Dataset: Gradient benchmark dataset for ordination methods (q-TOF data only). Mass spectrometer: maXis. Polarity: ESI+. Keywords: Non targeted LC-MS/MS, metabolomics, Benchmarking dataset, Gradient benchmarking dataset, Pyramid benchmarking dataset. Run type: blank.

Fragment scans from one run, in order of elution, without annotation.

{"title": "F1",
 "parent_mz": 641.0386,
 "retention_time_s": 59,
 "mz": [602.0215,603.0298,582.0184,393.9757,455.9883,562.0134,286.9349,601.9463,518.0070,542.0050,637.9674,331.9497,531.9773,103.0104,329.9510,339.2224,499.9995,123.9961,622.0438],
 "intensity": [100,31,11,11,8,6,6,6,6,6,5,5,5,5,4,4,4,4,4]}

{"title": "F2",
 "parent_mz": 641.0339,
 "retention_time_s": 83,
 "mz": [602.0241,603.0265,582.0222,518.0045,562.0208,540.0026,604.0432,339.2271,622.0245,520.0014,542.0131,617.9705,521.9995,637.9749,373.9613,538.0037,372.9032,391.9745],
 "intensity": [100,16,13,11,8,8,8,7,6,6,5,5,5,4,4,4,4,4]}

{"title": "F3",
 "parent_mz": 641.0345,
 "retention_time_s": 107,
 "mz": [602.0226,582.0247,603.0261,562.0098,518.0043,125.9913,393.9828,581.9666,328.0199,373.9615,435.9651,540.0211,288.9311,310.9781,637.9682,320.0194],
 "intensity": [100,19,18,12,9,8,7,6,6,6,6,5,5,5,5,5]}

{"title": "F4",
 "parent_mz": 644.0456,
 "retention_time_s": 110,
 "mz": [602.0262,603.0242,455.9852,339.2284,582.0301,639.9799,617.9870,641.0009,125.9898,518.0236,581.8938,337.2000,321.2108,641.4941,308.9678,334.9569],
 "intensity": [100,25,21,12,11,11,9,8,8,8,8,7,7,7,6,5]}

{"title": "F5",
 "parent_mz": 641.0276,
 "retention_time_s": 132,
 "mz": [602.0233,518.0002,603.0283,582.0109,339.2194,637.9753,538.0157,337.1991,541.9720,617.9766,478.0007,540.0002,562.0311,602.9782,274.9261,319.1916,204.9792],
 "intensity": [100,13,12,9,6,6,5,5,5,4,4,4,4,4,3,3,3]}

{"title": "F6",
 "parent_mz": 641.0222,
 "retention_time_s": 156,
 "mz": [602.0213,518.0025,603.0185,582.0071,540.0063,637.9661,521.9990,455.9759,343.9520,619.9658,604.0580],
 "intensity": [100,17,16,15,12,10,7,6,6,6,5]}

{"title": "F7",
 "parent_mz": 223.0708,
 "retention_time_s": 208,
 "mz": [207.0309,191.0023,209.0103,169.0304,208.0317,118.0388,151.0211,147.9811,196.9820,211.0092,144.1640,192.0028,192.9977,214.9795,189.0295,103.0486],
 "intensity": [100,100,80,40,26,20,20,18,16,15,14,11,11,11,10,10]}

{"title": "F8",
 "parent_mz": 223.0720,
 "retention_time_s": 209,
 "mz": [209.0112,190.9999,207.0322,169.0307,214.9874,210.0138,192.0015,196.9734,171.0136,211.0096,151.0231,208.0330,213.0012,178.9642,193.0009,170.0309,194.9970,135.0441,165.9857,152.0266,155.9762,76.9242,180.9814,162.9699,201.0050,142.9686,140.9517,183.0459],
 "intensity": [100,89,69,34,27,24,23,20,19,14,13,10,9,9,9,8,8,8,7,7,7,6,6,5,5,5,5,5]}

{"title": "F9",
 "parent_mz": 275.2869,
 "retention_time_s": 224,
 "mz": [256.2629,106.0860,201.9218,230.2491,257.2659,102.0906,88.0713,104.0748,152.9945],
 "intensity": [100,31,23,20,18,17,16,12,9]}

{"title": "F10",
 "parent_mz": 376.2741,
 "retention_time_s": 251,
 "mz": [302.1866,292.2014,209.1273,218.1291,275.1767,293.1890,208.1478,303.1943,358.2537,210.1304,332.2297,125.0780,219.1058,343.2288,311.1888,331.2187,333.1544,220.1155,276.1771,191.1174,275.1047,143.9484,294.1945],
 "intensity": [100,85,70,40,36,31,26,14,11,10,8,7,7,7,7,7,6,6,6,5,5,5,5]}

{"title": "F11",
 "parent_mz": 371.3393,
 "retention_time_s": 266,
 "mz": [268.2635,269.2694,247.9308,311.9409,289.9374,353.9492,95.0857,269.9404,291.9378,301.1769,331.9520,183.9529,330.9542,107.0843,351.9498,166.9574,227.9644,270.9800],
 "intensity": [100,16,8,7,6,6,5,5,4,4,4,4,4,4,4,4,4,4]}

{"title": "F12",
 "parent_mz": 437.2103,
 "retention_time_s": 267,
 "mz": [339.2242,321.2054,266.0986,171.0775,357.2401,331.2201,407.7427,425.2119,413.9655],
 "intensity": [100,37,35,34,34,33,32,32,31]}

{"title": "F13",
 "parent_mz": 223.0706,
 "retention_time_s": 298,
 "mz": [209.0107,207.0326,169.0329,190.9971,210.0014,208.0300,189.0199,169.0143,192.0058,185.9105,163.0457,132.9572,171.9038],
 "intensity": [100,78,43,37,23,22,19,17,16,14,14,14,13]}

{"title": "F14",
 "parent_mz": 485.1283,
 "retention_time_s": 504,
 "mz": [225.0487,301.0701,219.8746,302.9807],
 "intensity": [100,99,66,66]}

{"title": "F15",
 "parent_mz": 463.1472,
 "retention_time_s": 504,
 "mz": [225.0424,299.0607,223.0647,300.0634,226.0429,301.0603,227.0391,207.0298,281.0497,224.0666,285.0110,167.0556,284.0286,355.0722,283.0261,297.0797,282.0549,266.9980,286.0108],
 "intensity": [100,95,50,28,20,15,13,11,11,11,8,7,7,6,6,5,5,4,4]}

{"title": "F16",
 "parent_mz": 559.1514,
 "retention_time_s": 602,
 "mz": [225.0445,227.0358,301.0656,357.0648,224.0621,299.0638,302.0650,184.8844,287.0159,282.0491,226.0470,286.0087,223.0589,358.0762,210.9078],
 "intensity": [100,76,71,60,54,44,41,38,35,34,32,31,29,29,27]}

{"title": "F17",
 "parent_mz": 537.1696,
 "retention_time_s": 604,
 "mz": [355.0696,285.0106,225.0440,223.0635,299.0623,356.0723,266.9938,286.0083,303.0202,300.0627,357.0620,281.0482,287.0094,301.0603,371.0978,359.0300,167.0533,226.0448,207.0335,224.0645,373.0779,268.9809,227.0235,267.9983,304.0295,311.2984,283.0370,341.0237,305.0215,317.0710,339.0347,256.2606,266.0710,288.0156],
 "intensity": [100,88,71,69,58,22,22,21,19,18,15,11,10,9,9,9,9,9,8,8,8,7,6,6,6,5,4,4,4,4,4,3,3,3]}

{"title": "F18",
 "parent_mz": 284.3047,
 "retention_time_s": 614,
 "mz": [228.8981,256.8914,192.8745,133.9742,233.9029,148.9622,215.8895,88.0783,246.9066,202.8659,150.9624,83.0749,238.8844,217.8800,98.9551,116.9710,130.1210,212.9288,235.8712,220.8972,203.8927],
 "intensity": [100,39,34,28,27,22,21,20,20,19,16,16,16,16,15,15,15,14,14,13,13]}

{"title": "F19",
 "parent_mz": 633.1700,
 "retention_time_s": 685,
 "mz": [225.0440,301.0633,268.9904,355.0604,287.0149,361.0246,167.0594,226.0394,358.0700],
 "intensity": [100,56,47,42,40,40,39,37,34]}

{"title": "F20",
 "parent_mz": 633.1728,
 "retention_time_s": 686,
 "mz": [357.0700,355.0659,300.0623,227.0418,356.0654,358.0722,287.0062,226.0450,301.0587,299.0608,225.0558,286.0038,373.1028,285.0132,359.0320,362.0305,431.0902,361.0229,223.0604,302.0577,376.0786,371.1313,303.0293,225.0280,374.0853,149.0519,207.0316,224.0654,375.0737,306.0150,361.9893,430.0929],
 "intensity": [100,51,50,49,45,45,36,34,34,34,34,33,32,29,28,27,26,26,22,21,21,20,18,18,17,17,17,16,16,15,15,15]}

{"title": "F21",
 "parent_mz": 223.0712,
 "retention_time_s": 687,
 "mz": [209.0113,191.0012,207.0332,196.9740,210.0193,169.0342,155.9705,140.9530,96.9329,211.0083,214.9884,137.9589,208.0297,193.0047,189.0125,192.0092,151.0255,132.9543,217.0007,133.0141,114.9478,141.9579,197.0198],
 "intensity": [100,68,48,30,21,19,17,16,15,13,13,13,13,12,12,11,10,10,9,9,8,8,8]}

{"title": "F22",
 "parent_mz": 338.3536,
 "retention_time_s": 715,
 "mz": [135.1169,121.0999,114.0898,100.0752,149.1320,95.0855,107.0854,97.0996,109.1011,111.0785,93.0693,125.0955,111.1166,321.3173,139.1113,163.1471,296.3312,97.0633,184.1718,142.1227,303.3091,123.1139,191.1803,81.0687,177.1651,167.1440,304.3094,128.1068,153.1260,195.1708,181.1605,136.1179,205.1920,233.2274,156.1386,198.1884],
 "intensity": [100,78,52,51,48,47,46,45,43,41,38,36,31,27,26,26,25,24,24,23,22,21,20,17,16,16,15,15,14,14,13,13,13,13,12,11]}

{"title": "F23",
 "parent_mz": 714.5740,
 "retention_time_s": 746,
 "mz": [262.2532,263.2545,250.2573,534.4891,280.2648,600.5026,233.2289,516.4772,219.2097,504.4945,535.4878,517.4857,245.2314,599.5059,601.5101,272.2599,262.2188,193.1911,273.2582,107.0879,114.0874],
 "intensity": [100,24,15,13,12,11,10,10,7,7,6,6,6,6,5,4,4,4,4,4,4]}

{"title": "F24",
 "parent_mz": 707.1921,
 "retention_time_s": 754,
 "mz": [134.9817,595.4671,597.4780,599.5084,573.4956,299.0567,357.0644,575.5007,360.0275,574.5021,112.9968,135.1165,162.9041],
 "intensity": [100,73,47,25,23,22,20,20,18,18,17,17,16]}

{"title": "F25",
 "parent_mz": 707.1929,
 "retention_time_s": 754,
 "mz": [355.0687,357.0648,299.0628,134.9811,300.0666,356.0703,595.4700,285.0077,361.0293,287.0031,360.0289,371.1127,359.0313,431.0848,223.0601,302.0594,597.4683,227.0349,225.0434,596.4755,373.0913,301.0547,599.4977,575.4944,573.4800,286.0080,372.0968,184.8879,358.0724,163.1501,228.0486,362.0336,374.0842,284.8195,448.1169,239.2392],
 "intensity": [100,95,94,84,77,68,58,55,51,51,50,47,45,44,41,39,36,32,31,29,29,28,28,27,26,25,24,23,23,22,22,21,21,20,20,19]}

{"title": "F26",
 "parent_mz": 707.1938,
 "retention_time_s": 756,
 "mz": [357.0684,301.0575,299.0610,355.0720,356.0715,359.0299,223.0660,361.0277,358.0737,300.0584,360.0297,225.0618,285.0083,287.0052,167.0556,224.0627,225.0452,373.0980,227.0442,286.0111,302.0600,371.1029,297.0845,431.0869,134.9822,362.0253,303.0222,429.0924,595.4661,374.1074,372.1039,430.0848,599.5063],
 "intensity": [100,61,55,47,44,43,39,38,35,33,29,26,25,24,24,23,21,20,19,18,16,15,15,15,12,12,11,11,11,10,10,9,9]}

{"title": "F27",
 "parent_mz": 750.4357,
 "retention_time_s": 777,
 "mz": [709.3774,710.3854,711.3802,712.3788,710.2773,694.2645,713.3816,437.1957,693.3448,653.3143],
 "intensity": [100,56,55,21,4,4,4,4,3,3]}

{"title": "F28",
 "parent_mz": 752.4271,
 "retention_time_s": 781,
 "mz": [709.3818,711.3779,710.3854,712.3859,710.2873,713.3799,693.3403,712.3036,284.8152,709.2816,750.3878],
 "intensity": [100,77,71,26,7,5,4,3,3,3,3]}

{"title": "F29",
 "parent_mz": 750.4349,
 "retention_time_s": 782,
 "mz": [709.3796,711.3786,710.3832,712.3798],
 "intensity": [100,58,53,17]}

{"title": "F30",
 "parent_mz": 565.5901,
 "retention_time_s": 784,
 "mz": [282.2797,310.3109,283.2840,311.3161,327.3335,309.3275,299.3092,281.2950,284.2932,309.2845],
 "intensity": [100,63,29,27,17,14,11,6,5,3]}

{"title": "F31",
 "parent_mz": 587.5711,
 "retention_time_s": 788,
 "mz": [558.0234,248.9749,559.0172,570.7608],
 "intensity": [100,17,16,14]}

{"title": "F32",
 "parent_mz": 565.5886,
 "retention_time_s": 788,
 "mz": [310.3101,282.2780,311.3141,299.3062,283.2800,327.3361,309.3261,281.2945,284.2934,312.3213,328.3419],
 "intensity": [100,92,21,20,19,14,13,10,5,4,4]}

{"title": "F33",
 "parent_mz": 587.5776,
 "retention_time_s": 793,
 "mz": [558.0170,475.9960,558.9496,455.9679,190.9050,586.0433],
 "intensity": [100,24,20,19,19,18]}

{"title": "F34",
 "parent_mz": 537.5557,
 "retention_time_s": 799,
 "mz": [282.2775,299.3102,283.2799,281.2929,284.2859,300.3122],
 "intensity": [100,14,11,9,6,4]}

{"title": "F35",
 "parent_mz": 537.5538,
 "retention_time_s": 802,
 "mz": [282.2794,283.2838,281.2947,299.3063],
 "intensity": [100,21,14,11]}

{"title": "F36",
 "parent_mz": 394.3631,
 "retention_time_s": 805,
 "mz": [134.0963,322.2515,323.2531,322.2166],
 "intensity": [100,77,31,19]}

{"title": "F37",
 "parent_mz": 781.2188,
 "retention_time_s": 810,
 "mz": [301.0572,355.0695,299.0641,285.0114,357.0728,305.0154,286.0104,300.0677,223.0654,167.0546,227.0531,371.0988,224.0670,374.0818,175.1293,359.0190,149.1361],
 "intensity": [100,100,86,79,53,47,44,42,42,38,35,34,34,33,32,32,31]}

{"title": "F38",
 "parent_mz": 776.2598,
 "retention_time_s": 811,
 "mz": [355.0705,299.0628,359.0268,223.0630,371.1037,356.0706,300.0633,357.0676,285.0124,429.0898,225.0425,360.0314,361.0261,286.0133,373.0798,167.0532,372.0946,224.0649,281.0513,303.0201,301.0613,341.0200,430.0985,297.0845,239.0941,415.0361,149.0422,227.0394,431.0908,287.0121,417.0356,375.0825,369.1376,374.0685,446.1210,343.0169],
 "intensity": [100,60,44,41,27,27,22,19,19,17,14,12,11,10,9,9,8,8,8,8,8,8,6,5,5,5,4,4,4,3,3,3,3,3,3,3]}

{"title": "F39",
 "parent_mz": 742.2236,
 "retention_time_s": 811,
 "mz": [299.0629,359.0287,167.0540,225.0426,239.0957,300.0612,415.0327,301.0577,361.0260,344.9757,355.0729,281.0514,360.0351,285.0121,341.0237,417.0380,221.0820,416.0432,240.0999,431.0823,226.0421,168.0592,282.0518,149.0407,169.0559,302.0666,357.0694,227.0407,356.0623,429.0893,283.0393,430.0887,345.9746,241.0965,223.0658,303.0141],
 "intensity": [100,46,39,30,30,25,20,19,16,15,13,13,12,10,9,8,8,7,7,6,5,5,5,5,4,4,4,4,4,4,3,3,3,3,3,3]}

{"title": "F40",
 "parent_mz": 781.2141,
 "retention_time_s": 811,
 "mz": [357.0687,355.0692,356.0719,299.0593,223.0661,301.0585,300.0623,359.0263,358.0714,285.0085,361.0297,371.0998,360.0311,286.0133,287.0026,431.0877,430.0954,359.0676,225.0497,362.0204,167.0550,372.1034,373.0859,224.0608,375.0924,432.0977,227.0408,226.0473,149.0443,302.0732,429.0867,374.0940,445.1243,346.9784,447.1121,298.0840],
 "intensity": [100,85,71,71,40,37,34,30,29,28,28,27,23,23,22,20,19,19,18,17,16,16,15,14,13,13,13,11,11,10,10,10,9,9,9,8]}
